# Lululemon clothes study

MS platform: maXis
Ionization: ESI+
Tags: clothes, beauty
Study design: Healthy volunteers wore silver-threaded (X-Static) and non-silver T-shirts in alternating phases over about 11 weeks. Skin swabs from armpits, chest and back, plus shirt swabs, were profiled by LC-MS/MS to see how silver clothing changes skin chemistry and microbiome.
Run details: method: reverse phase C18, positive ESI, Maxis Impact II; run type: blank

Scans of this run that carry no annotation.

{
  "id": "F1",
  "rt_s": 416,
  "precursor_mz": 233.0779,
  "peaks": [[115.9630,0.13],[199.8834,0.05],[233.0790,1.00]]
}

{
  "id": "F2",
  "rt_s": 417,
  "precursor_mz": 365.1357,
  "peaks": [[127.1135,0.17],[139.9840,0.15],[212.0579,0.11],[225.1773,0.36],[234.1068,0.11],[243.1054,0.17],[278.1076,0.12],[304.1498,0.16],[329.2039,0.18],[343.6940,0.19],[346.3129,0.20],[363.1984,0.15],[363.2819,0.11],[365.1347,1.00]]
}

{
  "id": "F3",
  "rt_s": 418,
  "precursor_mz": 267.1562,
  "peaks": [[173.1015,0.32],[179.0817,0.21],[185.1201,0.34],[197.1084,0.15],[207.1045,0.13],[233.2174,0.21],[250.1624,0.17],[251.1619,0.19],[265.1434,0.29],[267.1555,1.00]]
}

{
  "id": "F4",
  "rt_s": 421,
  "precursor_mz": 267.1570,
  "peaks": [[145.1077,0.21],[223.1320,0.17],[231.0636,0.12],[237.2221,0.25],[244.9865,0.14],[249.1435,0.08],[267.1578,1.00]]
}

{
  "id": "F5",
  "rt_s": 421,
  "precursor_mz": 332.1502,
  "peaks": [[89.0607,0.30],[113.0734,0.28],[143.1115,0.17],[149.0581,1.00],[149.0955,0.20],[150.0612,0.24],[233.1236,0.27],[240.1604,0.14],[242.1272,0.24],[273.1845,0.21],[285.1358,0.16],[296.2484,0.19],[311.1112,0.19],[330.2672,0.21]]
}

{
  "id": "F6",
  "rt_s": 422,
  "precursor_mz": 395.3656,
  "peaks": [[81.0748,0.26],[91.0567,0.26],[95.0873,0.24],[145.0984,0.37],[157.0962,0.23],[175.1499,0.43],[195.1124,0.21],[203.1806,0.24],[215.1932,0.29],[247.2365,0.24],[273.2510,0.24],[377.3284,0.46],[378.3275,0.22],[395.3698,1.00]]
}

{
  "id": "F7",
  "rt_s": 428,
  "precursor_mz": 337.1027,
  "peaks": [[83.0627,0.09],[116.8505,0.06],[177.0093,0.06],[197.8867,0.06],[203.0665,0.07],[209.1504,0.06],[237.0257,0.09],[271.0818,0.07],[275.2719,0.06],[277.2115,0.05],[295.1797,0.06],[319.1677,0.07],[319.2567,0.05],[337.1064,1.00]]
}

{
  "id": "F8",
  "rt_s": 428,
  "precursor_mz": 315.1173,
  "peaks": [[105.0366,0.22],[149.0601,1.00],[150.0916,0.19],[155.0108,0.30],[185.0120,0.15],[235.0614,0.15],[297.1916,0.24]]
}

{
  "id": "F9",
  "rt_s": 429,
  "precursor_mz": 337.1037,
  "peaks": [[156.1137,0.09],[165.1283,0.11],[191.1900,0.06],[210.1856,0.09],[219.0307,0.09],[268.2204,0.06],[277.2082,0.09],[297.1779,0.10],[300.1791,0.08],[300.3551,0.04],[317.2104,0.07],[335.1823,0.09],[335.2876,0.07],[337.1032,1.00]]
}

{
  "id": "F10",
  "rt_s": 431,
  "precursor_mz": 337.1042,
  "peaks": [[95.0832,0.07],[203.1234,0.05],[227.9501,0.04],[260.1416,0.07],[276.0557,0.05],[276.2510,0.07],[280.8610,0.03],[306.2164,0.06],[319.1573,0.05],[321.1849,0.07],[335.1790,0.05],[337.1054,1.00]]
}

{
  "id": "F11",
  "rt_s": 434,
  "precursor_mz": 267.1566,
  "peaks": [[114.9940,0.25],[184.1548,0.17],[191.1079,0.20],[209.1164,0.13],[249.1410,0.18],[267.1573,1.00]]
}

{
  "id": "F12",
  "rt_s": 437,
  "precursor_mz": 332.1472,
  "peaks": [[85.0988,0.31],[149.0619,1.00],[149.1489,0.30],[150.0648,0.21],[177.1286,0.24],[205.1122,0.20],[215.1869,0.27],[246.0849,0.31],[251.1751,0.19],[256.9745,0.19],[313.2893,0.19],[315.1284,0.18],[316.1120,0.11],[330.1875,0.28]]
}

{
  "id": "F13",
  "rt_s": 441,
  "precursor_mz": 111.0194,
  "peaks": [[98.0064,0.81],[100.0118,0.90],[101.0101,1.00]]
}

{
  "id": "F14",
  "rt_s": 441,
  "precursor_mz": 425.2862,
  "peaks": [[109.1041,0.05],[153.0926,0.05],[173.1461,0.04],[175.1302,0.05],[203.1372,0.04],[231.1570,0.05],[237.1450,0.04],[295.9087,0.04],[317.2419,0.04],[396.4835,0.05],[405.2634,0.03],[406.3370,0.03],[423.2263,0.04],[425.2857,1.00]]
}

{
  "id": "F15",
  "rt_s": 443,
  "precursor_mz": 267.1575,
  "peaks": [[121.0993,0.20],[167.1536,0.26],[197.1310,0.14],[208.0631,0.21],[209.0985,0.22],[249.1370,0.06],[250.0021,0.22],[250.1816,0.13],[251.9074,0.20],[267.1575,1.00]]
}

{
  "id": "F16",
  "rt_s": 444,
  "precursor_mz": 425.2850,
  "peaks": [[127.1113,0.13],[165.9432,0.12],[169.1137,0.09],[175.0963,0.14],[201.0539,0.09],[271.0853,0.10],[311.1604,0.10],[341.8543,0.11],[349.1837,0.10],[351.1887,0.08],[374.2768,0.09],[409.3438,0.09],[423.2558,0.10],[425.2895,1.00]]
}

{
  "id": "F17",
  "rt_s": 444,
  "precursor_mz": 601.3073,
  "peaks": [[179.0625,0.11],[181.0865,0.19],[225.1116,0.11],[259.0332,0.24],[261.1158,0.12],[287.1049,0.11],[315.0988,0.27],[365.1558,0.16],[444.1990,0.11],[471.1778,0.13],[499.2311,0.18],[527.2254,0.25],[545.2458,0.25],[601.3107,1.00]]
}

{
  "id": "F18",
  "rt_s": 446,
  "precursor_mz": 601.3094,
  "peaks": [[134.0887,0.08],[245.1894,0.08],[277.2816,0.08],[315.0390,0.09],[315.0988,0.68],[365.1257,0.08],[399.1838,0.07],[412.7234,0.09],[437.3343,0.08],[450.7375,0.08],[499.2500,0.11],[528.2448,0.11],[545.2451,0.21],[601.3094,1.00]]
}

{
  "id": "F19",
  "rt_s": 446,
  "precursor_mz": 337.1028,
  "peaks": [[115.1163,0.11],[149.1345,0.10],[195.1039,0.10],[199.2003,0.10],[207.9831,0.09],[208.0204,0.09],[223.0192,0.05],[237.1862,0.08],[318.1836,0.06],[319.1790,0.05],[321.1995,0.10],[335.1788,0.05],[337.1039,1.00]]
}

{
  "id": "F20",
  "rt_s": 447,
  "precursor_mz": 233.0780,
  "peaks": [[118.9743,0.13],[183.1075,0.10],[188.0640,0.16],[210.9228,0.16],[217.1430,0.06],[229.8666,0.13],[233.0792,1.00]]
}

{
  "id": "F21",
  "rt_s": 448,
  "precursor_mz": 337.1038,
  "peaks": [[203.9731,0.07],[208.9923,0.05],[226.1348,0.12],[237.1793,0.08],[282.0406,0.09],[333.7874,0.04],[333.9329,0.04],[335.1677,0.11],[335.2297,0.03],[337.1032,1.00]]
}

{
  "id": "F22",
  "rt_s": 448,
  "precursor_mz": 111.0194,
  "peaks": [[88.0039,0.81],[88.0207,1.00],[100.0149,0.94],[109.0274,0.92],[111.0202,0.86]]
}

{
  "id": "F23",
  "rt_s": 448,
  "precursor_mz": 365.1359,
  "peaks": [[125.0563,0.20],[178.9676,0.18],[183.1317,0.19],[184.8903,0.11],[193.1918,0.19],[221.0516,0.18],[239.1246,0.22],[348.2987,0.21],[356.2000,0.39],[363.2063,0.20],[363.2480,0.19],[365.1353,1.00]]
}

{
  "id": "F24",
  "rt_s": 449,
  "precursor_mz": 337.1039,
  "peaks": [[191.0416,0.05],[225.1416,0.09],[276.8837,0.07],[309.1333,0.08],[312.1273,0.05],[319.1183,0.06],[321.2707,0.06],[335.1785,0.06],[337.1034,1.00]]
}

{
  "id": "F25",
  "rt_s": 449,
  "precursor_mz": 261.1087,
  "peaks": [[203.1432,0.25],[207.1336,0.14],[227.0460,0.16],[228.8952,0.24],[236.8787,0.25],[259.1628,0.18],[261.1118,1.00]]
}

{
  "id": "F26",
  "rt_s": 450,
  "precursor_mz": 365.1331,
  "peaks": [[109.0648,0.23],[231.1908,0.15],[237.9772,0.16],[243.1043,0.12],[286.2466,0.13],[301.2844,0.25],[311.7649,0.09],[324.3871,0.17],[361.4396,0.11],[362.9481,0.12],[363.1947,0.14],[365.1326,1.00]]
}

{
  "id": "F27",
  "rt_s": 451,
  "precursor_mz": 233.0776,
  "peaks": [[125.1274,0.10],[183.1341,0.13],[215.9352,0.15],[221.1283,0.22],[233.0765,1.00]]
}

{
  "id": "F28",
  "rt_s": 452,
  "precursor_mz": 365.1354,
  "peaks": [[101.0644,0.14],[115.0751,0.22],[115.1114,0.08],[217.1988,0.10],[263.1764,0.15],[266.0921,0.14],[287.1608,0.16],[322.9758,0.13],[325.1986,0.08],[345.2765,0.07],[365.1362,1.00]]
}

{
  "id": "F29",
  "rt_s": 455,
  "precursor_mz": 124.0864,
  "peaks": [[106.7088,0.05],[124.0865,1.00]]
}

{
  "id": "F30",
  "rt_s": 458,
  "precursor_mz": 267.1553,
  "peaks": [[215.1426,0.23],[231.1357,0.22],[232.8677,0.29],[247.9184,0.17],[248.0439,0.24],[249.1422,0.25],[267.1535,1.00]]
}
